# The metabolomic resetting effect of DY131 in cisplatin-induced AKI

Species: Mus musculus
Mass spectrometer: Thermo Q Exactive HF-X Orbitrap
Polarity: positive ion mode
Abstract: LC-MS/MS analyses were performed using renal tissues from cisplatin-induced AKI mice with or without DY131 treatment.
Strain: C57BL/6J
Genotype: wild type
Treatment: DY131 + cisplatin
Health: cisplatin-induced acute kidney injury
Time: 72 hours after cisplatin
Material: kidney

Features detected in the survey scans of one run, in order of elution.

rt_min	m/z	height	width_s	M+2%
8.12	290.1	2.0e5	5	-
8.12	321.1	1.1e5	6	-
8.12	138.0	8.3e4	10	-
8.12	320.1	4.5e4	8	-
8.12	423.0	2.5e4	6	-
8.12	445.1	2.3e4	5	-
8.12	280.2	2.2e4	20	-
8.12	628.1	1.9e4	7	-
8.12	76.0	1.1e4	18	-
8.13	128.1	3.0e5	76	-
8.13	263.1	1.2e5	5	-
8.13	260.1	3.7e4	5	-
8.13	303.0	3.3e4	6	-
8.13	185.1	3.2e4	5	-
8.15	134.0	2.9e4	7	-
8.15	856.1	2.7e4	7	-
8.15	312.1	1.5e4	6	-
8.17	292.1	2.6e5	4	-
8.17	82.1	1.9e4	24	-
8.17	244.2	1.4e4	6	-
8.18	291.1	2.9e5	5	-
8.18	228.2	3.4e4	15	-
8.18	339.1	3.3e4	8	-
8.20	447.1	4.0e4	8	-
8.20	405.0	2.3e4	5	-
8.21	405.2	7.1e4	4	-
8.23	288.3	2.0e5	10	-
8.23	272.1	1.7e5	7	-
8.23	425.0	1.5e5	7	-
8.23	443.0	7.6e4	5	-
8.23	198.1	4.3e4	7	-
8.23	200.1	3.9e4	5	-
8.23	80.0	3.1e4	4	-
8.24	370.1	2.1e5	6	-
8.26	605.3	1.3e5	5	-
8.26	276.2	1.2e5	7	-
8.26	236.1	6.4e4	46	-
8.26	159.1	6.1e4	21	-
8.27	399.1	1.3e5	14	-
8.27	140.1	5.9e4	27	-
